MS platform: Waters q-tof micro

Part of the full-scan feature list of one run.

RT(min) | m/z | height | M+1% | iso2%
8.08 | 982.874 | 2.5e3 | - | -
8.08 | 383.329 | 1.9e3 | - | -
8.08 | 913.793 | 1.7e3 | - | -
8.08 | 918.832 | 1.3e3 | - | -
8.08 | 934.781 | 2.2e3 | - | -
8.08 | 790.565 | 2.0e3 | - | -
8.09 | 893.757 | 7.6e3 | - | -
8.09 | 785.701 | 2.6e3 | - | -
8.09 | 961.835 | 2.1e3 | - | -
8.09 | 882.786 | 1.9e3 | - | -
8.09 | 977.851 | 1.5e3 | - | -
8.09 | 935.834 | 1.3e3 | - | -
8.09 | 759.681 | 2.7e3 | 51 | -
8.09 | 807.757 | 1.3e3 | - | -
8.09 | 904.817 | 7.0e3 | - | -
8.09 | 481.461 | 5.0e3 | 37 | -
8.10 | 883.715 | 8.0e3 | 61 | 25
8.10 | 754.725 | 2.7e3 | 60 | -
8.10 | 934.828 | 2.5e3 | - | -
8.10 | 894.759 | 4.7e3 | - | -
8.10 | 692.634 | 2.3e3 | - | -
8.10 | 910.819 | 1.7e3 | - | -
8.10 | 983.804 | 7.1e3 | 71 | -
8.10 | 909.727 | 4.4e3 | - | -
8.10 | 999.775 | 4.2e3 | 89 | -
8.10 | 693.640 | 1.8e3 | - | -
8.10 | 697.589 | 1.7e3 | - | -
8.11 | 1019.874 | 2.9e3 | 78 | -
8.11 | 935.830 | 2.1e3 | - | -
8.11 | 938.822 | 1.6e3 | - | -
8.12 | 980.857 | 1.1e4 | - | -
8.12 | 974.766 | 9.4e3 | - | -
8.12 | 841.725 | 9.0e3 | 55 | -
8.12 | 909.807 | 6.4e3 | - | -
8.12 | 744.665 | 5.9e3 | 74 | 25
8.12 | 857.697 | 5.7e3 | 60 | -
8.12 | 749.617 | 2.3e3 | 31 | -
8.12 | 1064.895 | 2.0e3 | - | -
8.12 | 986.844 | 1.4e3 | - | -
8.13 | 1005.865 | 6.5e3 | - | -
8.13 | 982.865 | 2.5e3 | - | -
8.13 | 895.753 | 2.2e3 | - | -
8.13 | 939.797 | 2.0e3 | - | -
8.13 | 1007.877 | 1.8e3 | - | -
8.13 | 765.593 | 1.6e3 | - | -
8.13 | 946.778 | 1.4e3 | - | -
8.13 | 910.722 | 2.3e3 | 74 | -
8.13 | 894.765 | 4.0e3 | - | -
8.13 | 975.765 | 4.0e3 | 50 | -
8.13 | 881.746 | 2.3e3 | - | -
8.13 | 831.685 | 2.2e3 | 44 | -
8.13 | 949.833 | 1.7e3 | - | -
8.13 | 936.814 | 1.6e3 | - | -
8.14 | 815.709 | 3.2e3 | 55 | -
8.14 | 929.737 | 2.6e3 | 74 | -
8.14 | 1009.823 | 3.0e3 | 56 | -
8.14 | 1026.790 | 1.4e3 | 49 | -
8.14 | 1035.839 | 1.4e3 | 56 | -
8.14 | 903.721 | 2.6e3 | - | -
8.14 | 910.737 | 2.5e3 | - | -
8.14 | 708.513 | 1.4e3 | - | -
8.15 | 1004.864 | 8.1e3 | - | -
8.15 | 1032.882 | 1.8e3 | - | -
8.15 | 1010.819 | 1.7e3 | - | -
8.15 | 962.760 | 1.5e3 | 48 | -
8.15 | 1001.778 | 1.4e3 | - | -
8.15 | 1046.892 | 1.3e3 | - | -
8.15 | 883.794 | 5.1e3 | - | -
8.15 | 946.791 | 2.6e3 | - | -
8.15 | 1025.793 | 2.5e3 | - | -
8.15 | 985.810 | 1.5e3 | - | -
8.15 | 1079.938 | 1.4e3 | - | -
8.15 | 918.840 | 1.8e3 | - | -
8.15 | 865.775 | 1.3e3 | - | -
8.16 | 945.792 | 3.6e3 | - | -
8.16 | 884.800 | 3.6e3 | - | -
8.17 | 882.785 | 7.6e3 | - | -
8.17 | 834.790 | 3.0e3 | 68 | -
8.17 | 961.756 | 2.7e3 | - | -
8.17 | 1079.958 | 1.5e3 | 86 | 29
8.17 | 910.764 | 2.1e3 | - | -
8.17 | 839.750 | 1.5e3 | - | -
8.17 | 946.777 | 1.5e3 | - | -
8.17 | 938.827 | 1.5e3 | - | -
8.17 | 935.748 | 4.0e3 | 76 | 26
8.17 | 986.849 | 3.1e3 | - | -
8.17 | 966.884 | 1.8e3 | - | -
8.17 | 848.760 | 1.4e3 | - | -
8.18 | 920.778 | 3.1e3 | - | -
8.18 | 808.769 | 2.6e3 | 67 | 75
8.18 | 1031.880 | 2.0e3 | - | -
8.18 | 1007.868 | 1.4e3 | - | -
8.18 | 886.816 | 1.4e3 | - | -
8.18 | 971.800 | 1.3e3 | - | -
8.19 | 987.854 | 1.8e3 | - | -
8.19 | 1009.818 | 1.5e3 | - | -
8.19 | 966.847 | 4.9e3 | - | -
8.19 | 858.783 | 1.8e3 | - | -
8.19 | 195.123 | 1.4e3 | - | -
8.19 | 931.757 | 3.2e3 | - | -
8.19 | 1030.879 | 2.7e3 | - | -
8.19 | 936.825 | 2.2e3 | - | -
8.20 | 940.832 | 9.7e3 | - | -
8.20 | 900.725 | 2.5e3 | - | -
8.20 | 935.811 | 1.4e3 | - | -
8.20 | 860.790 | 1.4e3 | 40 | -
8.20 | 968.857 | 2.6e3 | - | -
8.20 | 893.802 | 2.2e3 | - | -
8.21 | 946.845 | 2.5e3 | - | -
8.21 | 951.854 | 1.8e3 | - | -
8.21 | 1053.921 | 1.5e3 | 88 | 28
8.21 | 959.880 | 2.0e3 | - | -
8.22 | 603.535 | 3.4e3 | 49 | -
8.22 | 911.824 | 6.7e3 | 47 | 21
8.22 | 790.560 | 2.1e3 | - | -
8.22 | 961.840 | 1.7e3 | - | -
8.23 | 907.868 | 2.1e3 | - | -
8.23 | 996.874 | 1.3e3 | - | -
8.23 | 577.521 | 9.3e3 | 41 | -
8.23 | 992.865 | 1.9e3 | - | -
8.23 | 958.886 | 2.4e3 | - | -
8.24 | 894.819 | 2.6e3 | - | -
8.24 | 890.765 | 1.7e3 | - | -
8.24 | 967.880 | 2.1e3 | - | -
8.24 | 937.835 | 2.0e3 | - | -
8.24 | 579.532 | 1.8e3 | - | -
8.25 | 551.504 | 6.6e3 | - | -
8.25 | 968.842 | 1.5e3 | - | -
8.25 | 886.809 | 3.1e3 | - | -
8.25 | 867.800 | 4.0e3 | - | -
8.25 | 985.837 | 2.0e3 | - | -
8.26 | 845.700 | 1.0e4 | 69 | 27
8.26 | 859.783 | 2.9e3 | 34 | -
8.27 | 790.571 | 1.7e3 | 26 | -
8.27 | 663.455 | 7.9e3 | 46 | 12
8.27 | 858.786 | 5.2e3 | 51 | -
8.27 | 941.837 | 2.9e3 | - | -
8.27 | 888.813 | 2.0e3 | - | -
8.27 | 920.849 | 1.6e3 | - | -
8.28 | 673.591 | 1.0e4 | - | -
8.28 | 147.117 | 2.2e3 | - | -
8.28 | 149.133 | 1.9e3 | - | -
8.28 | 259.243 | 1.6e3 | - | -
8.28 | 367.336 | 1.4e3 | - | -
8.28 | 233.229 | 1.4e3 | - | -
8.28 | 243.211 | 2.2e3 | - | -
8.28 | 1019.952 | 2.1e3 | 78 | -
8.28 | 175.149 | 2.0e3 | - | -
8.28 | 189.165 | 1.9e3 | - | -
8.28 | 689.559 | 1.6e3 | - | -
8.28 | 203.179 | 1.5e3 | - | -
8.29 | 969.861 | 7.9e3 | 75 | 26
8.29 | 699.608 | 4.1e3 | - | -
8.29 | 338.343 | 3.8e3 | - | -
8.29 | 161.133 | 3.5e3 | - | -
8.29 | 135.117 | 2.2e3 | - | -
8.29 | 998.891 | 1.9e3 | 57 | 44
8.29 | 257.228 | 1.5e3 | - | -
8.30 | 694.650 | 6.9e3 | 50 | 20
8.30 | 839.755 | 5.3e3 | - | -
8.30 | 945.855 | 2.9e3 | - | -
8.30 | 962.839 | 2.0e3 | 68 | -
8.31 | 1001.789 | 1.9e3 | 59 | -
8.31 | 383.328 | 1.7e3 | - | -
8.31 | 790.555 | 1.6e3 | - | -
8.31 | 700.608 | 2.1e3 | - | -
8.31 | 1021.891 | 2.0e3 | - | -
8.31 | 809.773 | 1.5e3 | - | -
8.31 | 834.793 | 8.3e3 | - | -
8.31 | 1007.885 | 5.9e3 | 59 | -
8.31 | 985.822 | 5.4e3 | - | -
8.31 | 925.761 | 2.1e3 | - | -
8.32 | 561.524 | 2.0e3 | - | -
8.32 | 725.622 | 4.5e3 | 44 | -
8.32 | 983.878 | 3.9e3 | 44 | -
8.32 | 911.820 | 2.2e3 | - | -
8.32 | 1022.892 | 1.7e3 | - | -
8.32 | 561.529 | 1.4e3 | - | -
8.32 | 1006.882 | 7.1e3 | - | -
8.32 | 942.849 | 6.1e3 | - | -
8.32 | 720.666 | 6.1e3 | 59 | -
8.32 | 893.830 | 4.5e3 | 31 | -
8.32 | 986.826 | 4.2e3 | - | -
8.32 | 1011.839 | 3.1e3 | 60 | -
8.32 | 840.741 | 1.9e3 | 64 | -
8.32 | 746.700 | 1.7e3 | - | -
8.32 | 790.564 | 1.5e3 | - | -
8.33 | 995.878 | 6.8e3 | 71 | 27
8.33 | 835.796 | 5.7e3 | - | -
8.33 | 843.745 | 4.4e3 | - | -
8.33 | 937.756 | 2.9e3 | - | -
8.33 | 747.689 | 1.6e3 | - | -
8.33 | 921.789 | 6.2e3 | 82 | -
8.33 | 860.808 | 5.2e3 | 74 | 53
8.33 | 971.875 | 1.8e3 | - | -
8.33 | 872.728 | 1.7e3 | - | -
8.33 | 288.925 | 1.3e3 | - | -
8.33 | 975.780 | 8.5e3 | 74 | 31
8.33 | 808.776 | 8.3e3 | 69 | 32
8.33 | 913.769 | 2.4e3 | - | -
